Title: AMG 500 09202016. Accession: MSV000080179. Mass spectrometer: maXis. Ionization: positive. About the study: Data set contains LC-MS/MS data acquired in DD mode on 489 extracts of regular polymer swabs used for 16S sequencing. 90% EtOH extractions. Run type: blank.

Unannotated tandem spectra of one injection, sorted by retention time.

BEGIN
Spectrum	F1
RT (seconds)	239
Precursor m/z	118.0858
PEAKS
- 118.0865; 100
- 116.9709; 29
- 117.9570; 17
END

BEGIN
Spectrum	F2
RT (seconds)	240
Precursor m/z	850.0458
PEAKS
- 808.0003; 100
- 675.9816; 17
- 809.0057; 15
- 850.0540; 11
- 245.9370; 5
- 299.9286; 5
- 694.0046; 5
- 236.9557; 4
- 389.9415; 4
- 249.9366; 4
- 185.9467; 4
- 725.0836; 4
- 627.9830; 3
- 248.9144; 3
- 123.0816; 3
- 252.9961; 3
- 290.9329; 3
- 228.9040; 3
END

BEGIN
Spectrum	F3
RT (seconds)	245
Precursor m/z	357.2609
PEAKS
- 357.2598; 100
- 355.2414; 30
- 281.1432; 15
- 355.7477; 13
- 201.0339; 11
- 84.0813; 10
- 194.9463; 10
- 335.0866; 10
- 241.0453; 10
- 223.0391; 9
- 98.9819; 9
- 355.6840; 9
- 335.1594; 8
- 149.0620; 8
- 355.2779; 8
- 351.4336; 7
- 174.1061; 7
- 133.9741; 6
END

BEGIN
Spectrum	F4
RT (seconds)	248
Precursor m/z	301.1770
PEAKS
- 301.1736; 100
- 297.1033; 25
- 248.9423; 13
- 265.9731; 13
- 299.1515; 12
- 194.9108; 12
- 207.0735; 11
- 259.9257; 10
- 299.1259; 10
- 281.2409; 9
- 282.2807; 9
- 245.1099; 8
- 253.1111; 8
- 176.0117; 8
- 224.0360; 8
- 299.1798; 7
- 204.8856; 6
- 174.8981; 5
END

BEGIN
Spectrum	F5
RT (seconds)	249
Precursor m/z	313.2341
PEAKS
- 311.2194; 100
- 230.9273; 47
- 181.0019; 44
- 311.6818; 44
- 226.1085; 34
- 308.1244; 33
- 265.9033; 32
- 169.9964; 31
- 208.0104; 31
- 215.1129; 28
END

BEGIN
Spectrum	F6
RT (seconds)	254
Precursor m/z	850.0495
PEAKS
- 807.9981; 100
- 809.0019; 32
- 245.9340; 16
- 850.0458; 15
- 693.9893; 7
- 431.9489; 7
- 175.9831; 7
- 247.9250; 5
- 246.9228; 5
- 300.9123; 5
- 676.9792; 5
- 320.9180; 5
- 434.7465; 4
- 675.9874; 4
- 319.9459; 4
- 675.5489; 4
- 695.9916; 4
- 236.9572; 4
END

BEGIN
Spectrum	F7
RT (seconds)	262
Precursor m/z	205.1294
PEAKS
- 205.1330; 100
- 178.1194; 22
- 189.0933; 13
- 141.0009; 11
- 180.9493; 10
- 179.1225; 8
- 134.9600; 8
- 195.0242; 5
END

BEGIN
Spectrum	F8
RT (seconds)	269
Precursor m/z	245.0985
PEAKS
- 245.0985; 100
- 124.0881; 15
- 243.2847; 10
- 107.9684; 8
- 97.1072; 8
- 231.9516; 6
- 218.0349; 6
- 226.2171; 6
- 164.0698; 6
- 202.9333; 6
- 181.0383; 5
- 221.9088; 5
- 148.0859; 5
- 174.9047; 4
- 162.9993; 3
- 116.9716; 3
- 189.0454; 3
- 243.0043; 3
END

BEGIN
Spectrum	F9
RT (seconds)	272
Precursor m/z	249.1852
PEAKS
- 249.1868; 100
- 138.0542; 22
- 124.0903; 12
- 137.0602; 8
- 148.0868; 7
- 87.0451; 6
- 191.0694; 5
- 193.1156; 5
- 192.9095; 5
- 82.0741; 4
END

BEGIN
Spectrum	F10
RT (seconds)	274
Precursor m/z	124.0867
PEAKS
- 124.0871; 100
- 123.0935; 30
- 123.0493; 14
END

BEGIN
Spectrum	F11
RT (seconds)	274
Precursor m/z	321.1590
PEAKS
- 321.1548; 100
- 173.1208; 12
- 319.1349; 10
- 238.8789; 9
- 210.9259; 8
- 239.0962; 8
- 235.8840; 8
- 220.8689; 7
- 171.1216; 6
END

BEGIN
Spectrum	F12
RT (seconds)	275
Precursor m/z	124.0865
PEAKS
- 124.0859; 100
- 107.0599; 9
- 104.9434; 7
END

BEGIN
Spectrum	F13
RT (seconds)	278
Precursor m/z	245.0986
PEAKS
- 245.0993; 100
- 174.0225; 14
- 188.0835; 9
- 169.9612; 8
- 181.1588; 6
- 202.8965; 5
- 238.9158; 4
END

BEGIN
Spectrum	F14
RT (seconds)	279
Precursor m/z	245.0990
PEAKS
- 245.0979; 100
- 243.2905; 12
- 230.9279; 5
- 210.9173; 4
- 218.1616; 3
- 238.9102; 3
END

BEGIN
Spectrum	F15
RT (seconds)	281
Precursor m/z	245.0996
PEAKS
- 245.0987; 100
- 130.9957; 11
- 217.1236; 11
- 124.0857; 8
END

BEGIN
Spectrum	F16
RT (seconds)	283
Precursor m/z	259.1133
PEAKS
- 259.1144; 100
- 254.9408; 9
- 232.1431; 7
- 234.9395; 6
- 252.9551; 6
- 200.9305; 5
- 257.0985; 5
- 198.9155; 5
- 234.8991; 4
END

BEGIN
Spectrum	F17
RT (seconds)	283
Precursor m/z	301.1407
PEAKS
- 299.1862; 100
- 297.2376; 25
- 276.9337; 21
- 183.0927; 21
- 267.8872; 20
- 139.1446; 20
- 162.0781; 18
- 299.2390; 15
- 235.8718; 13
- 246.0756; 13
- 276.0546; 7
END

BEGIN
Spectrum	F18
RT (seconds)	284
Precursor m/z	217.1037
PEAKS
- 217.1042; 100
- 215.0916; 3
- 210.9161; 1
END

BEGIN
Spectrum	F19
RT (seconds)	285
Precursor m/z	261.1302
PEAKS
- 261.1298; 100
- 151.1089; 5
- 95.0796; 4
- 259.2670; 4
- 240.8794; 2
END

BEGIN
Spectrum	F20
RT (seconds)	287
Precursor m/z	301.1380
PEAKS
- 301.1403; 100
- 299.1864; 25
- 265.2480; 18
- 287.7594; 17
- 84.9620; 16
- 252.9441; 16
- 222.0149; 16
- 276.2637; 16
- 236.8530; 14
- 245.0768; 13
- 230.9211; 12
- 254.2607; 11
- 111.1135; 9
- 231.0495; 8
- 107.0799; 6
- 253.0759; 6
END

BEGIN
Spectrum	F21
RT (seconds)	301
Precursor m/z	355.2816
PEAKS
- 355.2781; 100
- 200.1260; 63
- 182.1192; 34
- 136.1095; 24
- 137.0928; 16
- 165.1087; 12
- 109.0990; 9
- 90.9752; 8
- 297.2589; 8
- 99.0829; 8
- 308.2281; 7
- 353.3196; 7
- 353.1984; 7
- 155.1055; 6
- 154.1191; 6
- 93.0690; 5
- 227.2044; 5
- 150.1362; 5
END

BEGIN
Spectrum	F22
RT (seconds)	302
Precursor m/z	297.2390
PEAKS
- 297.2398; 100
- 282.2823; 14
- 169.1603; 13
- 219.2101; 11
- 87.0432; 11
- 146.0958; 9
- 184.8813; 9
- 247.0734; 8
- 251.8594; 8
- 191.0573; 8
- 257.2504; 8
- 233.8980; 8
- 198.9713; 7
- 227.9487; 7
- 157.8650; 6
- 165.1090; 6
- 255.1182; 6
- 279.2297; 6
END

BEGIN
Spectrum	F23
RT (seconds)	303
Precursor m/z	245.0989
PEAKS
- 245.0999; 100
- 220.9107; 17
- 243.3090; 11
- 194.9030; 5
- 231.0895; 5
END

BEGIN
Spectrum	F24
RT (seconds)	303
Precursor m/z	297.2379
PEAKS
- 297.2401; 100
- 83.0841; 10
- 149.0159; 10
- 246.9519; 10
- 282.2764; 10
- 97.1007; 9
- 277.2130; 9
- 150.1333; 8
- 118.0779; 8
- 211.0974; 8
- 158.0969; 7
- 175.1133; 7
- 295.1444; 6
- 274.9780; 6
- 149.9209; 6
- 256.8903; 6
- 151.1494; 5
END

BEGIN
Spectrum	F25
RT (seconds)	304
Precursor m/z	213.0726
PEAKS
- 213.0735; 100
- 184.9852; 10
- 209.9333; 10
- 125.0674; 9
- 97.1017; 8
- 184.0679; 6
- 204.0521; 5
END

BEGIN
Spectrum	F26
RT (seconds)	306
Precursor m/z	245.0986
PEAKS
- 193.9158; 100
- 210.9230; 77
- 124.0867; 72
- 147.1202; 72
- 184.1613; 60
- 209.0491; 60
- 243.2852; 60
- 205.1331; 53
- 226.1078; 51
- 149.0551; 47
END

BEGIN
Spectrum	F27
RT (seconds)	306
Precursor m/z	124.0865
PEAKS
- 124.0856; 100
- 123.0905; 23
END

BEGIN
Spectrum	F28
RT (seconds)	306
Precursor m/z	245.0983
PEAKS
- 245.0985; 100
- 183.1716; 17
- 238.9141; 16
- 149.9534; 13
- 141.0964; 13
- 132.9571; 11
- 205.0962; 11
- 95.0839; 9
END

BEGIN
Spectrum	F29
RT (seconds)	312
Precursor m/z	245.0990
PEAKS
- 245.0952; 100
- 124.0892; 14
- 115.0799; 11
- 210.8841; 8
- 224.2320; 7
- 233.9054; 7
- 83.0602; 6
- 173.1339; 6
- 205.9668; 6
- 226.2126; 5
- 81.0708; 5
- 221.9869; 5
END

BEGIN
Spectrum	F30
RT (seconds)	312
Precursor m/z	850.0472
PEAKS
- 808.0018; 100
- 809.0064; 28
- 850.0542; 15
- 245.9378; 11
- 675.9916; 10
- 543.9575; 8
- 247.9357; 7
- 317.9286; 6
- 184.8883; 6
- 807.6393; 5
- 806.9321; 5
- 227.9288; 4
- 676.9721; 4
- 655.9659; 4
- 246.9179; 4
- 299.9299; 4
- 661.0024; 4
- 611.4039; 4
END

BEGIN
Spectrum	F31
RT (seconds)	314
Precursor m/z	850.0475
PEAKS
- 808.0005; 100
- 809.0012; 21
- 245.9396; 13
- 675.9677; 10
- 563.9700; 9
- 850.0511; 8
- 243.9363; 6
- 503.9606; 6
- 543.9575; 6
- 655.9697; 5
- 299.9276; 5
- 337.9429; 5
- 810.0143; 4
- 246.9262; 4
- 185.9472; 4
- 234.9698; 4
- 431.9451; 4
- 656.8364; 4
END

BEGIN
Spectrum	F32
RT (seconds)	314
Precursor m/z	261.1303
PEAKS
- 259.1974; 100
- 148.0119; 79
- 221.8725; 55
END

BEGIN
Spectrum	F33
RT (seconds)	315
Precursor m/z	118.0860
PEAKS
- 118.0863; 100
- 94.9417; 7
END

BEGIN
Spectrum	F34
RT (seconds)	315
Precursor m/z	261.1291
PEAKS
- 261.1285; 100
- 143.9804; 6
- 210.9008; 6
- 259.0937; 6
END

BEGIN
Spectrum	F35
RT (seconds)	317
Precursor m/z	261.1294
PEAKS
- 261.1288; 100
- 259.1162; 16
- 177.1626; 10
- 239.8875; 10
- 105.0716; 8
- 116.9692; 8
- 98.0706; 7
- 195.9628; 6
- 258.2820; 3
- 259.2400; 3
END

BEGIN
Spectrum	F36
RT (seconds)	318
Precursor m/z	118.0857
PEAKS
- 118.0865; 100
- 88.0407; 5
- 94.9429; 4
END

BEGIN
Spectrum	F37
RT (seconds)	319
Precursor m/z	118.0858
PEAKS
- 118.0857; 100
- 116.9671; 15
- 117.9579; 9
END

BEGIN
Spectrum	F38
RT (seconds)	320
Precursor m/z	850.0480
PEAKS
- 807.9996; 100
- 245.9333; 24
- 675.9824; 17
- 850.0399; 13
- 809.0073; 12
- 543.9559; 9
- 847.5335; 8
- 563.9686; 8
- 451.9547; 8
- 848.5314; 7
- 288.0048; 6
- 83.0490; 6
- 299.9196; 6
- 728.6957; 6
- 190.9450; 4
- 226.9763; 4
- 431.9471; 4
- 583.9539; 4
END

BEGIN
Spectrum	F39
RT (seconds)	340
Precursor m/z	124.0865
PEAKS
- 124.0856; 100
- 123.0907; 11
- 123.3410; 2
END

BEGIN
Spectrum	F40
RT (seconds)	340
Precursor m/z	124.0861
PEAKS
- 124.0868; 100
- 123.0905; 19
END

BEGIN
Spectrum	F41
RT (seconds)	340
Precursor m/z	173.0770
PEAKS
- 173.0775; 100
- 130.0696; 13
- 150.0131; 11
- 99.0006; 9
- 119.9495; 8
END

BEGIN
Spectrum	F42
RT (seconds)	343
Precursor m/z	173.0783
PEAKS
- 173.0755; 100
- 171.1338; 9
- 105.4985; 5
END

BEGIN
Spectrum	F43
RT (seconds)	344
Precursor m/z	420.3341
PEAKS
- 171.1363; 100
- 172.1427; 15
- 163.1503; 5
- 165.1290; 5
- 299.2176; 5
- 99.0795; 4
- 389.7752; 4
- 420.3397; 4
- 179.1528; 4
END

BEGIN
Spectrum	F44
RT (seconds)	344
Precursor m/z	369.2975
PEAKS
- 369.2999; 100
- 185.8891; 12
- 257.8922; 12
- 343.3031; 9
- 87.0420; 6
- 184.8876; 6
- 175.2000; 6
- 307.2323; 6
- 191.1484; 5
END

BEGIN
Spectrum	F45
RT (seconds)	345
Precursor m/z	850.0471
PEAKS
- 808.0054; 100
- 850.0388; 19
- 809.0051; 18
- 563.9723; 16
- 675.9739; 15
- 246.9206; 11
- 319.9358; 10
- 264.9359; 10
- 117.0877; 8
- 809.0509; 8
- 245.9359; 7
- 655.9925; 6
- 809.9973; 5
- 393.2158; 5
- 225.9288; 5
- 299.9225; 5
- 564.9921; 5
- 451.9424; 4
END

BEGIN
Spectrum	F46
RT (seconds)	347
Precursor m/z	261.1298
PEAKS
- 261.1276; 100
- 259.1147; 12
- 259.0815; 9
- 236.8789; 5
- 165.1145; 5
- 218.9228; 4
- 242.1019; 4
END

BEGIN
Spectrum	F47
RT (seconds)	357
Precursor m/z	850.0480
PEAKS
- 807.9968; 100
- 850.0430; 23
- 808.9944; 19
- 675.9883; 14
- 245.9348; 11
- 164.9615; 7
- 359.9457; 7
- 227.9582; 6
- 695.9962; 6
- 299.9303; 6
- 808.0887; 4
- 175.9833; 4
- 155.9839; 4
- 319.9370; 4
- 523.9590; 4
- 317.9366; 4
- 243.9349; 4
- 451.9477; 3
END

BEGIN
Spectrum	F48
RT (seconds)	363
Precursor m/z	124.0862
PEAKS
- 124.0854; 100
- 123.0918; 31
- 123.8904; 5
END

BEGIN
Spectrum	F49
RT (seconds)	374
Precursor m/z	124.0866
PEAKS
- 124.0870; 100
- 107.0582; 5
END

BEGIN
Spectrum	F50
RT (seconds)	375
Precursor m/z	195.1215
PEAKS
- 89.0597; 100
- 135.0384; 24
END

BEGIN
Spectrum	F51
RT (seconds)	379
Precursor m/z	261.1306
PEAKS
- 261.1288; 100
- 259.1308; 4
- 181.0882; 3
- 243.2263; 3
- 163.1378; 2
END

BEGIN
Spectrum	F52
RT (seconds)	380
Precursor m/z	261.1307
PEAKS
- 261.1294; 100
- 259.1183; 11
- 202.1382; 4
- 212.1759; 4
- 156.8890; 4
- 225.8874; 4
- 219.8701; 3
- 259.2045; 3
- 203.0982; 3
- 176.0867; 3
- 217.9177; 3
END

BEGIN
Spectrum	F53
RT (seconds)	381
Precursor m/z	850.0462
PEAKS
- 807.9998; 100
- 809.0078; 14
- 850.0461; 14
- 675.9896; 12
- 245.9382; 7
- 319.9280; 6
- 693.9957; 6
- 87.0414; 4
- 317.9339; 4
- 212.9205; 4
- 247.9343; 4
- 322.2230; 4
- 655.9768; 3
- 359.9500; 3
- 117.0958; 3
- 336.9293; 3
END

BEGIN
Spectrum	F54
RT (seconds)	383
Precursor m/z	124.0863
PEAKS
- 124.0857; 100
- 88.8802; 4
END

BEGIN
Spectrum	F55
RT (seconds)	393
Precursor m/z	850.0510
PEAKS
- 808.0021; 100
- 809.0084; 25
- 675.9743; 16
- 359.9514; 9
- 227.9267; 6
- 319.9327; 6
- 655.9764; 6
- 245.9321; 6
- 226.9986; 5
- 693.9887; 5
- 246.9218; 5
- 243.9355; 5
- 432.9342; 5
- 809.9952; 5
- 846.5405; 4
- 229.9200; 4
- 231.9114; 4
- 266.9229; 4
END

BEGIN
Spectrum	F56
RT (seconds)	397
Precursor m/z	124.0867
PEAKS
- 124.0868; 100
- 123.0904; 13
- 123.0443; 4
END

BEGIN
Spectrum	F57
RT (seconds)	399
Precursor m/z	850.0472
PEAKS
- 807.9976; 100
- 850.0486; 20
- 808.9998; 15
- 675.9755; 15
- 248.9182; 7
- 245.9345; 7
- 246.9211; 6
- 230.9299; 5
- 693.9890; 5
- 175.9877; 5
- 320.9199; 5
- 319.9417; 4
- 228.9118; 4
- 243.9438; 4
- 451.9481; 4
- 462.9122; 3
- 431.9461; 3
- 247.9290; 3
END

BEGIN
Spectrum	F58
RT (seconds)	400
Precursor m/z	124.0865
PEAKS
- 124.0855; 100
- 123.0890; 22
- 123.1176; 4
END

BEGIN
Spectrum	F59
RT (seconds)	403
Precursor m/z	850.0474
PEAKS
- 808.0001; 100
- 245.9358; 14
- 543.9628; 13
- 850.0372; 12
- 809.0012; 11
- 675.9743; 8
- 246.9209; 8
- 228.9071; 6
- 411.9310; 6
- 655.9652; 5
- 212.9161; 5
- 284.8177; 5
- 243.9401; 5
- 79.0521; 4
- 215.1463; 4
- 248.9275; 4
- 297.9305; 4
- 88.0468; 4
END

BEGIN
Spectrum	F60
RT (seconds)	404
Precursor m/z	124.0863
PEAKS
- 124.0862; 100
- 123.0944; 13
- 124.0496; 2
END

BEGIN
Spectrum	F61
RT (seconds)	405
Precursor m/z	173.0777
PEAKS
- 173.0782; 100
- 76.0773; 13
- 157.0767; 10
- 105.0697; 10
- 130.0602; 8
END

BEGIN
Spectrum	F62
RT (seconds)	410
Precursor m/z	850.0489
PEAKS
- 808.0042; 100
- 850.0497; 15
- 245.9368; 12
- 809.0115; 10
- 675.9849; 8
- 246.9199; 7
- 225.9345; 5
- 227.9255; 5
- 431.9444; 4
- 175.9854; 3
- 247.9215; 3
- 810.0055; 3
END

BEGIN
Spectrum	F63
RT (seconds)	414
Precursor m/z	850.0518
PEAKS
- 808.0007; 100
- 850.0442; 24
- 809.0027; 13
- 675.9779; 9
- 212.9150; 6
- 284.8098; 5
- 175.1313; 4
- 695.9860; 4
- 245.9390; 4
- 563.9630; 4
- 693.9923; 4
- 583.9753; 4
- 81.0321; 4
- 87.0437; 3
- 225.9352; 3
- 233.1614; 3
- 319.9299; 3
- 244.9264; 3
END

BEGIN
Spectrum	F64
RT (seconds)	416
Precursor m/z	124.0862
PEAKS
- 124.0867; 100
- 83.0605; 4
END

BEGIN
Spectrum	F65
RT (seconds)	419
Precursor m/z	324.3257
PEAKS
- 324.3283; 100
- 135.1213; 14
- 100.0686; 10
- 83.0489; 9
- 220.0844; 9
- 163.1498; 8
- 187.2281; 8
- 122.1032; 8
- 308.2832; 8
- 247.2546; 8
- 307.3007; 8
- 193.1922; 7
- 199.1915; 7
- 282.2905; 7
- 165.1464; 7
- 226.2066; 7
- 267.2661; 7
- 121.0998; 7
END

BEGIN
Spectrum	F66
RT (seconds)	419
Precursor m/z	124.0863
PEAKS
- 124.0864; 100
- 123.0900; 15
- 123.1153; 6
END

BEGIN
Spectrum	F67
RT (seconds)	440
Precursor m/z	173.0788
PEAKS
- 173.0755; 100
- 115.0523; 11
- 130.0593; 11
- 128.9910; 5
END

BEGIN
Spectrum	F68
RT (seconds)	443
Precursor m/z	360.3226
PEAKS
- 360.3187; 100
- 358.2513; 13
- 184.8820; 11
END

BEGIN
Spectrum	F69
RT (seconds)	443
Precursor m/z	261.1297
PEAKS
- 261.1285; 100
- 259.1116; 11
- 216.0978; 8
- 196.0491; 6
- 216.1239; 3
END

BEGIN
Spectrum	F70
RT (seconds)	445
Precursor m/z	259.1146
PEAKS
- 259.1144; 100
- 252.9511; 7
- 240.1887; 5
- 198.1542; 5
- 90.9775; 4
- 203.1002; 3
END

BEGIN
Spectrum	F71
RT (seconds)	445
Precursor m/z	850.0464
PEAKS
- 807.9984; 100
- 245.9360; 15
- 808.9936; 11
- 695.9837; 9
- 675.9787; 8
- 693.9919; 8
- 850.0450; 7
- 246.9273; 7
- 212.9164; 6
- 339.9409; 5
- 154.9994; 5
- 238.9506; 5
- 452.9478; 5
- 227.9283; 5
- 295.9349; 5
- 563.9586; 4
- 411.9429; 4
- 243.9378; 4
END

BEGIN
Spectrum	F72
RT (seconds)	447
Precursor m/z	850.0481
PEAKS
- 808.0001; 100
- 850.0446; 16
- 809.0029; 14
- 246.9186; 10
- 245.9400; 7
- 243.9429; 7
- 675.9793; 7
- 225.9288; 5
- 319.9344; 5
- 655.9477; 5
- 543.9540; 4
- 693.9985; 4
- 328.9665; 3
END

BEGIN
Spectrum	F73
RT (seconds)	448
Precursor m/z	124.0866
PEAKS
- 124.0864; 100
- 83.0591; 2
END

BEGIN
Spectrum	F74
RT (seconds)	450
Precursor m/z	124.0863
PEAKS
- 124.0867; 100
- 83.0585; 4
END
